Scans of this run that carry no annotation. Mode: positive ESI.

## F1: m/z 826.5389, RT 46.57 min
809.8718 : 100, 184.1470 : 84, 768.7675 : 25, 767.9905 : 22, 769.9750 : 15, 797.9285 : 10, 782.2277 : 10, 185.1132 : 10, 567.7820 : 10, 615.7908 : 9, 686.9878 : 9, 701.2040 : 9, 642.7552 : 9, 740.9382 : 9, 653.5648 : 9, 729.8044 : 8, 764.4675 : 8, 286.1476 : 7

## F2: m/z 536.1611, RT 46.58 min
299.0608 : 100, 149.0444 : 66, 281.0503 : 54, 344.9752 : 33, 167.0549 : 24, 415.0356 : 14, 359.0274 : 12, 221.0836 : 10, 223.0625 : 9, 225.0420 : 8, 239.0942 : 7, 341.0159 : 6, 326.9637 : 4

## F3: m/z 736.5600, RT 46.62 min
184.0727 : 100, 551.4917 : 53, 185.0763 : 16, 550.4895 : 12, 549.4844 : 9, 186.0764 : 7, 109.1003 : 7, 426.6752 : 6, 139.9430 : 6, 95.0844 : 5, 693.1815 : 5, 213.0661 : 5, 557.1293 : 5, 106.0590 : 5, 152.8690 : 5, 137.9153 : 5, 459.9882 : 4, 651.7044 : 4

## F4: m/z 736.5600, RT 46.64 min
551.6632 : 100, 549.6378 : 17, 550.6583 : 16, 678.8124 : 10, 718.7778 : 5

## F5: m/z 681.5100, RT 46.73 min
184.0727 : 100, 185.0763 : 36, 186.0771 : 33, 187.0808 : 4

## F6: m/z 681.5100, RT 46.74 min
184.1661 : 100, 185.1557 : 43, 186.1788 : 28

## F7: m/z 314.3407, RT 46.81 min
299.0103 : 100, 149.1386 : 94, 160.1968 : 74, 97.1364 : 49, 229.0872 : 43, 137.9278 : 43, 199.8148 : 35, 186.8451 : 31, 262.1822 : 26, 233.7626 : 20, 128.0795 : 18, 156.2053 : 18, 210.2623 : 17, 110.0829 : 16

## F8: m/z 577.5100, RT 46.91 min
559.7689 : 100, 502.6643 : 97, 422.6765 : 97, 219.2749 : 85, 135.1752 : 80, 149.1882 : 54, 421.6979 : 53, 520.6824 : 45, 351.4352 : 34, 558.7916 : 33, 503.7109 : 31, 293.3438 : 26, 504.7250 : 24

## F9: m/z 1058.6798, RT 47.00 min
572.7386 : 100, 896.9497 : 50, 1040.9973 : 37, 734.6801 : 29, 1042.0308 : 27, 763.6616 : 13, 679.5652 : 11, 939.8912 : 10, 554.7459 : 9, 1001.1315 : 8, 1014.4852 : 8, 871.9443 : 7, 967.9563 : 7, 826.8829 : 7, 810.0004 : 7, 894.8796 : 7, 939.1079 : 7, 1011.5531 : 6

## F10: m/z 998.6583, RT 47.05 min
512.6603 : 100, 836.8484 : 42, 674.5934 : 32, 494.6547 : 30, 980.8553 : 10, 879.7729 : 6

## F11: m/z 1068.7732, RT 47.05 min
255.2311 : 100, 283.2625 : 56, 227.2000 : 56

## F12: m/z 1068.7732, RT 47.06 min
1052.0776 : 100, 284.0324 : 50, 1051.1735 : 23, 515.5679 : 17, 387.4752 : 16, 227.9710 : 16, 559.6439 : 16, 415.5108 : 14, 587.7662 : 12, 327.2723 : 10, 543.5444 : 8, 531.6176 : 7, 481.4979 : 7, 825.9658 : 6, 797.6449 : 6, 769.9022 : 6, 525.7635 : 5, 1055.1990 : 5

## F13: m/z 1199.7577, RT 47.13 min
873.8782 : 100, 1140.6166 : 85, 1167.9893 : 73, 1159.1515 : 58, 1124.2075 : 52, 1183.2643 : 46, 1156.1603 : 39, 706.5676 : 38, 845.1127 : 37, 806.8571 : 36, 1182.5410 : 33, 625.7531 : 32, 879.8107 : 31, 1070.1740 : 27, 624.7957 : 27, 412.3684 : 26, 741.7123 : 24, 826.8149 : 23

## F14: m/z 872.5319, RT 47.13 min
184.0726 : 100, 100.1116 : 34, 687.6268 : 25, 339.2875 : 18, 269.2480 : 8, 124.8288 : 8, 166.8593 : 8, 681.5345 : 7, 393.2057 : 7, 704.2764 : 6, 366.2536 : 6, 255.2306 : 6, 669.7243 : 6, 818.8003 : 6, 333.6846 : 6, 239.0946 : 6, 108.9822 : 6

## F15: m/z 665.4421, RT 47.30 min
607.5635 : 100, 609.6412 : 94, 608.6476 : 92, 647.7799 : 42, 553.7487 : 20, 646.9082 : 20, 541.7170 : 19, 648.7103 : 13, 605.8274 : 10, 630.8137 : 9, 620.8038 : 7, 629.8641 : 7, 657.2694 : 6, 619.8843 : 5, 184.2142 : 5, 540.7045 : 5, 552.7193 : 4

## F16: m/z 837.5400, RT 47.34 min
819.8116 : 100, 779.8588 : 44, 499.5006 : 44, 778.8767 : 38, 777.7252 : 34, 501.5245 : 31, 483.4780 : 31, 473.4785 : 30, 481.4419 : 29, 548.7747 : 23, 652.7820 : 22, 512.8972 : 21, 513.8303 : 20, 498.5189 : 20, 455.2187 : 18, 709.7285 : 15, 675.7100 : 14, 744.0100 : 14

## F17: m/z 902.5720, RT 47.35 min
227.1997 : 100, 228.2042 : 20, 817.4977 : 20, 184.0729 : 14, 255.2307 : 12, 133.0855 : 8, 309.2803 : 7, 553.6454 : 6, 199.1663 : 6, 95.0845 : 6, 384.7652 : 6, 495.2584 : 6, 722.0014 : 5, 147.0583 : 5, 562.6395 : 5, 165.9464 : 5, 426.1920 : 5, 383.1255 : 5

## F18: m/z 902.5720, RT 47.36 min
717.9395 : 100, 227.2550 : 82, 885.1979 : 75, 817.6954 : 57, 309.2099 : 47, 867.9497 : 39, 791.6194 : 30, 886.0065 : 30, 632.6379 : 28, 884.5303 : 27, 789.6649 : 25, 844.9095 : 23, 813.0714 : 22, 804.6355 : 22, 739.5835 : 21, 858.9294 : 21, 886.6418 : 21, 733.7596 : 20

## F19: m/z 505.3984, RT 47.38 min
487.5460 : 100, 417.2729 : 8, 447.5392 : 7, 445.9351 : 6, 473.6650 : 6, 283.2672 : 5, 343.1741 : 5, 431.7072 : 5

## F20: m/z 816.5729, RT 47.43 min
631.7995 : 100, 798.8994 : 34, 799.9368 : 18, 599.6761 : 17, 184.1386 : 17, 534.6775 : 9, 758.9128 : 7, 575.8079 : 6, 782.8254 : 6, 756.8069 : 5, 562.5915 : 5, 461.5210 : 4, 283.2959 : 4

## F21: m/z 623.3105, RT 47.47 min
606.3627 : 100, 322.1469 : 32, 604.9935 : 8, 567.5760 : 5

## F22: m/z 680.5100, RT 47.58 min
184.0727 : 100, 185.0763 : 28, 186.0770 : 13

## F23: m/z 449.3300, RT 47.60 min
290.2862 : 100, 141.1791 : 80, 85.1069 : 48, 309.3427 : 43, 179.0576 : 17, 308.2581 : 17, 403.6700 : 16, 263.3133 : 15, 432.8532 : 11, 420.6859 : 11, 414.4019 : 10, 392.6542 : 8, 264.1497 : 7, 347.8942 : 7, 211.0444 : 6, 390.8012 : 5, 351.6526 : 5, 350.6923 : 5

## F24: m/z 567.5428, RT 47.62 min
549.6708 : 100, 550.6420 : 15, 509.8040 : 13, 548.9827 : 7, 511.4439 : 6

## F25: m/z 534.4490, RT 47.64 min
517.4587 : 100, 447.5178 : 89, 476.7106 : 78, 479.5080 : 65, 515.7267 : 61, 474.5719 : 40, 498.6591 : 40, 252.2827 : 25, 488.5935 : 22, 436.4856 : 22, 477.7240 : 21, 518.4850 : 17, 499.5610 : 17, 478.5716 : 16, 133.1462 : 16, 492.6689 : 16, 502.6623 : 15, 308.2897 : 15

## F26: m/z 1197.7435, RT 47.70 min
1181.2522 : 100, 1124.6064 : 77, 1144.1973 : 75, 906.7756 : 74, 677.8546 : 70, 869.1547 : 65, 727.8422 : 59, 643.7783 : 59, 1022.5675 : 58, 974.2756 : 56, 764.7531 : 52, 791.7643 : 52, 1179.8699 : 50, 1064.1010 : 48, 1063.3331 : 43, 1036.2379 : 42, 1081.2236 : 41, 1070.2485 : 41

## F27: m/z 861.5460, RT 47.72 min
601.8128 : 100, 843.8567 : 56, 676.8459 : 35, 497.3624 : 31, 501.4824 : 18, 479.3542 : 16, 844.9133 : 12, 537.5267 : 12, 575.9214 : 12, 842.9972 : 10, 519.7350 : 10, 774.7242 : 9, 600.6111 : 9, 852.3315 : 9, 803.7404 : 8, 599.5881 : 8, 499.3329 : 8, 579.4647 : 8

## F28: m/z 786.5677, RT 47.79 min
184.1974 : 100, 601.7660 : 57, 728.7765 : 20, 645.7865 : 17, 768.8335 : 16, 600.7552 : 6, 726.7677 : 4, 522.4588 : 4

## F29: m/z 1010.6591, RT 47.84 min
992.8990 : 100, 506.5909 : 27, 993.9192 : 8, 975.0270 : 8, 524.5796 : 7, 935.1287 : 7, 926.8533 : 7, 310.3432 : 7, 829.4081 : 6, 831.0895 : 5, 952.6965 : 5, 873.1582 : 5, 978.9485 : 5, 754.9541 : 5, 577.2995 : 4

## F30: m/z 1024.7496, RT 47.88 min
255.2310 : 100, 283.2625 : 41, 227.1999 : 41

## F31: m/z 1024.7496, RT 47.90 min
255.2895 : 100, 283.3511 : 72, 227.2657 : 27, 1008.0498 : 17, 256.0742 : 4

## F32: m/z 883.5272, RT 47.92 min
623.7463 : 100, 283.1565 : 76, 601.7457 : 39, 283.8265 : 8, 641.8192 : 7, 624.4093 : 7, 622.8088 : 4

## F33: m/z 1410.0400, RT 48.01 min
705.7278 : 100, 704.7421 : 94, 706.7166 : 25, 719.7375 : 16, 718.7582 : 13, 888.8505 : 7, 887.8478 : 4, 1350.4447 : 4

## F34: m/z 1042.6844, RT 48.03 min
556.7354 : 100, 880.8627 : 47, 951.9015 : 32, 718.7982 : 21, 538.8130 : 14, 1025.0815 : 11, 821.7615 : 9

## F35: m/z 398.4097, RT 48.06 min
356.3879 : 100, 380.3876 : 47, 338.3777 : 39, 324.3620 : 8, 368.3901 : 6, 97.1013 : 5, 370.3343 : 5

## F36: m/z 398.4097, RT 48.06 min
179.2196 : 100, 383.9596 : 97, 323.6590 : 91, 337.6930 : 89, 342.6844 : 61, 285.3045 : 59, 283.0912 : 59, 238.1827 : 56, 377.2874 : 56, 289.3494 : 55, 267.2287 : 49, 114.0832 : 46, 316.3558 : 43, 382.2697 : 43

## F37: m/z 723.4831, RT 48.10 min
184.0727 : 100, 540.4736 : 36, 664.4675 : 18, 185.0764 : 15, 186.0775 : 7, 476.3126 : 6, 309.2779 : 6, 146.9808 : 5, 300.6913 : 5, 133.0857 : 4

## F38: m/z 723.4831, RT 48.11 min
664.6910 : 100, 705.8258 : 33, 184.1692 : 17, 609.9221 : 13, 704.8158 : 11, 706.8119 : 10, 663.7274 : 10, 476.5500 : 8, 185.1147 : 7, 538.7069 : 7, 596.5733 : 7, 665.7830 : 7, 362.3783 : 5, 450.4521 : 5, 666.7805 : 5, 662.7365 : 4

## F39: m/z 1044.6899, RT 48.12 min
558.8010 : 100, 557.7288 : 85, 882.9154 : 83, 556.7235 : 57, 881.9667 : 36, 720.8361 : 28, 719.8894 : 21, 539.7028 : 20, 1027.1097 : 16, 540.8075 : 14, 538.8104 : 13, 718.8972 : 10, 953.9741 : 10, 880.7361 : 8, 559.4187 : 4, 1026.3916 : 4, 996.2958 : 4

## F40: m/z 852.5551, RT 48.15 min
834.8295 : 100, 793.8319 : 35, 667.7737 : 25, 835.8955 : 22, 820.9683 : 21, 625.6449 : 18, 184.2025 : 18, 657.8408 : 17, 496.5009 : 17, 823.6216 : 17, 737.7983 : 16, 765.9928 : 14, 800.6332 : 14, 762.9495 : 14, 711.9912 : 14, 529.7947 : 12, 666.7736 : 12, 616.7504 : 12

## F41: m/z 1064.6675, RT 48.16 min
902.9579 : 100, 903.9391 : 28

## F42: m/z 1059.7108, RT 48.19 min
940.2485 : 100, 912.9266 : 61, 498.3156 : 59, 704.9878 : 57, 689.7679 : 54, 838.9447 : 42, 984.2435 : 31, 1029.0730 : 31, 1001.0774 : 29, 680.2085 : 28, 764.7172 : 28, 969.7445 : 27, 941.0663 : 25, 690.6896 : 25, 763.7782 : 23, 927.7400 : 21, 985.7285 : 21, 1027.8285 : 20

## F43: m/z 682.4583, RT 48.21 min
664.6110 : 100, 665.7212 : 81, 619.6544 : 40, 637.7030 : 33, 673.8535 : 22, 541.8277 : 22, 184.1802 : 22, 624.8791 : 22, 626.0287 : 20, 606.8853 : 13, 601.9284 : 13, 618.6993 : 13, 483.8384 : 13, 622.9007 : 13, 662.8646 : 13, 639.6866 : 12, 498.0136 : 11, 609.6100 : 10

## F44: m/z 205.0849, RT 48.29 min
149.1522 : 100, 188.8359 : 8, 164.1378 : 5, 105.0794 : 4

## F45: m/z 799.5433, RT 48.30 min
184.0729 : 100, 627.5328 : 37, 571.5067 : 12, 185.0755 : 9, 616.4990 : 7, 701.5665 : 5, 645.5263 : 5, 474.6535 : 4

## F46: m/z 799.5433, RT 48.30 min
781.7673 : 100, 627.7040 : 49, 701.7803 : 31, 763.8315 : 13, 740.8062 : 13, 184.1652 : 9, 645.8070 : 9, 363.3813 : 9, 743.7587 : 8, 725.7733 : 8, 707.6981 : 8, 739.8094 : 7, 614.7648 : 6

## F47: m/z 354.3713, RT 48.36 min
175.1760 : 100, 337.3619 : 76, 336.4005 : 45

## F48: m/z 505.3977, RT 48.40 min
487.7497 : 100, 488.6531 : 32, 445.7520 : 21, 475.6812 : 14, 463.6705 : 12, 486.9617 : 11, 459.7103 : 10, 473.7452 : 10, 447.6655 : 9, 461.6595 : 9, 379.7435 : 7, 417.3726 : 7, 193.1255 : 6, 154.1973 : 5, 175.9675 : 5, 469.6667 : 5, 456.5336 : 5, 281.3070 : 5

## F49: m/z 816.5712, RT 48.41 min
631.8021 : 100, 799.9413 : 38, 798.9100 : 28, 184.1145 : 15, 435.3441 : 7, 534.0938 : 7, 758.9730 : 7, 810.4265 : 6, 535.1565 : 6, 575.8572 : 6, 369.4120 : 5, 478.4112 : 5, 754.9907 : 4, 476.6861 : 4, 735.6459 : 4, 797.8892 : 4, 730.6799 : 4

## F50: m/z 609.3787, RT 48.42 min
352.3927 : 100, 296.3303 : 88, 590.6572 : 47, 184.0728 : 26, 353.3911 : 16, 479.2342 : 14, 291.1038 : 13, 399.4181 : 13, 95.0863 : 13, 282.3224 : 13, 324.3529 : 12, 386.4102 : 12, 440.8149 : 12, 289.9735 : 12, 424.1155 : 12, 183.8936 : 11, 155.0131 : 11, 456.1777 : 11

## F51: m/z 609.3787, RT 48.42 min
591.8237 : 100, 590.9041 : 79, 553.5362 : 65, 551.3682 : 35, 592.5569 : 19, 549.8635 : 19, 552.6060 : 14, 497.5162 : 12, 546.7043 : 12, 397.4828 : 9, 547.8067 : 8, 574.8808 : 8, 563.7240 : 8, 573.8149 : 7, 352.6651 : 7, 533.6363 : 6, 593.6843 : 6, 565.7501 : 6

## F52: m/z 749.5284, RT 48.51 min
564.8301 : 100, 184.1512 : 89, 731.8252 : 81, 706.1993 : 33, 732.7855 : 26, 608.8079 : 26, 689.7572 : 23, 690.8475 : 22, 713.8804 : 22, 691.7849 : 22, 563.9356 : 19, 651.9142 : 17, 625.8557 : 13, 602.5595 : 11, 672.5956 : 9, 184.9257 : 9, 693.8529 : 9, 530.9286 : 8

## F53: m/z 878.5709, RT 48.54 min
861.4771 : 100, 700.7393 : 61, 693.8906 : 42, 793.9475 : 38, 494.8503 : 35, 677.8323 : 34, 632.5408 : 27, 546.6614 : 27, 606.5806 : 25, 696.8949 : 24, 834.0563 : 24, 818.8253 : 22, 767.5574 : 22, 739.6678 : 22, 571.7012 : 21, 819.6052 : 20, 712.7102 : 20, 551.6119 : 20

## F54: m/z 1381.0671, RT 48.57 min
704.7217 : 100, 887.8180 : 100, 677.7919 : 67, 718.8758 : 8, 691.9205 : 4

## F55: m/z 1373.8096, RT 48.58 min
1035.3971 : 100, 697.0397 : 46, 697.9510 : 40, 1036.2769 : 37, 1228.1495 : 27, 729.6130 : 25, 1039.1249 : 23, 1231.5513 : 23, 1249.0922 : 21, 1011.2173 : 21, 699.9570 : 21, 855.8682 : 20, 520.6472 : 19, 879.8600 : 19, 1281.5667 : 19, 1356.2743 : 17, 948.1111 : 17, 611.6802 : 17

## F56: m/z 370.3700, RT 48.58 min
339.3249 : 100, 370.3705 : 60

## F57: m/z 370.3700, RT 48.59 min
340.3111 : 100, 353.2771 : 98, 329.1459 : 63, 195.1618 : 43, 313.2151 : 34, 328.3202 : 21, 294.9889 : 21, 325.3839 : 16, 341.1089 : 11, 324.3898 : 11, 335.3359 : 10, 287.0960 : 9, 203.1880 : 7, 351.3863 : 6, 269.7430 : 5, 179.2290 : 5, 253.0009 : 5, 291.3199 : 4

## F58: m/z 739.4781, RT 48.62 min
184.0728 : 100, 185.0767 : 14, 186.0771 : 5, 228.2040 : 4

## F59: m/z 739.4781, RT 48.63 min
184.1764 : 100, 722.8608 : 71, 377.4577 : 47, 680.6823 : 39, 681.8258 : 36, 599.8549 : 32, 721.8695 : 28, 185.0966 : 22, 723.7065 : 21, 227.2407 : 16, 500.6869 : 13, 488.7471 : 10, 697.8511 : 8, 683.0573 : 8, 679.8569 : 7, 378.4041 : 7, 459.5388 : 7, 598.7836 : 6

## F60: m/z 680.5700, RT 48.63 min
184.0729 : 100, 185.0766 : 34, 186.0772 : 27, 341.3228 : 5, 340.3197 : 5

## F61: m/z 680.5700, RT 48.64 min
184.1094 : 100, 185.1194 : 45, 186.1167 : 30, 340.3958 : 12, 662.7979 : 9, 187.0685 : 5

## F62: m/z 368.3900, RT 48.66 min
311.3213 : 100, 132.1470 : 59, 327.2957 : 59, 351.3418 : 57, 312.3865 : 39, 123.1609 : 32, 177.2290 : 22, 121.1170 : 21, 283.2593 : 20, 125.1263 : 17, 309.3837 : 15, 199.9188 : 13, 227.2725 : 13, 157.1351 : 13, 144.1224 : 12, 325.3574 : 12, 191.2252 : 11, 189.2191 : 10

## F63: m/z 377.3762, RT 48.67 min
377.3805 : 100, 123.1166 : 27, 109.1011 : 23, 167.1429 : 19, 97.1010 : 14, 111.1167 : 13, 121.1010 : 12, 125.0959 : 12, 149.1321 : 12, 137.1322 : 11, 191.1791 : 11, 95.0855 : 11, 359.3670 : 9, 97.0647 : 8, 107.0854 : 6, 151.1477 : 6, 135.1167 : 5, 177.1632 : 5

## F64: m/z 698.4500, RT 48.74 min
681.7053 : 100, 362.4245 : 30, 680.9905 : 25, 638.7150 : 16, 639.7037 : 13, 679.7283 : 5, 682.4858 : 5, 603.4438 : 5

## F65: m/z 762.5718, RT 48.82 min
184.0726 : 100, 577.5082 : 18, 185.0763 : 13

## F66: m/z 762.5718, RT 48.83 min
577.7194 : 100, 704.7672 : 42, 575.7352 : 18, 576.7186 : 16, 184.1817 : 10, 621.7296 : 9, 744.8245 : 5

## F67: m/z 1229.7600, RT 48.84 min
942.0812 : 100, 964.1781 : 76, 1172.1688 : 74, 977.2328 : 72, 390.6925 : 68, 1067.9956 : 66, 335.0237 : 63, 1182.2347 : 55, 265.7035 : 50, 1028.0693 : 43, 1008.0542 : 40, 271.7366 : 38, 684.1183 : 38, 1212.7382 : 35, 294.0329 : 35, 856.9894 : 34, 540.6542 : 34, 859.3373 : 33

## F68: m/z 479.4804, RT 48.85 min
461.6828 : 100, 443.6653 : 62, 109.1497 : 62, 153.1677 : 25, 435.6696 : 20, 235.2829 : 16, 417.7454 : 14, 221.2728 : 13, 462.6971 : 9, 460.7078 : 9, 419.7030 : 8, 127.1339 : 7, 434.6705 : 6, 359.6561 : 6, 433.8521 : 5, 95.1263 : 5, 195.2384 : 5

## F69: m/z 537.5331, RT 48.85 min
299.0605 : 100, 149.0445 : 98, 300.0605 : 96, 281.0495 : 57, 282.0508 : 50, 345.9742 : 33, 167.0546 : 32, 419.8511 : 28, 416.0334 : 26, 150.0431 : 17, 344.9709 : 15, 360.8371 : 13, 264.2677 : 12, 223.0638 : 12, 359.0296 : 11, 238.1703 : 11, 360.0277 : 11, 240.0963 : 11

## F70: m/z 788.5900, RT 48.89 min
603.7465 : 100, 184.1472 : 21, 602.7899 : 18, 730.6923 : 17, 601.7769 : 13, 770.9526 : 4

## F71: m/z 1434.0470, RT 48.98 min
730.7748 : 100, 704.7970 : 90, 718.7777 : 14, 744.9385 : 13, 913.8942 : 7, 887.8138 : 6, 1375.4142 : 4

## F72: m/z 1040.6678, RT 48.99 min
1022.9529 : 100, 536.7281 : 23, 860.8516 : 13, 879.0880 : 8, 698.8112 : 7, 554.7220 : 5

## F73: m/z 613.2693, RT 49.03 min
596.4274 : 100, 595.7288 : 27, 340.0381 : 26

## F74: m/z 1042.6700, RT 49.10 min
1024.9557 : 100, 862.8900 : 19, 952.1062 : 16, 556.9272 : 11, 880.8824 : 10, 554.7269 : 7, 951.3444 : 7, 699.8949 : 6, 538.0458 : 6, 1011.0620 : 5, 498.5688 : 5, 536.7361 : 5, 718.9429 : 4, 538.8243 : 4

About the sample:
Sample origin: Homo sapiens
Instrument: LTQ Orbitrap Velos
Time: 36 h
Treatment: icMERS-CoV infection
Material: primary human airway epithelial cells
Method: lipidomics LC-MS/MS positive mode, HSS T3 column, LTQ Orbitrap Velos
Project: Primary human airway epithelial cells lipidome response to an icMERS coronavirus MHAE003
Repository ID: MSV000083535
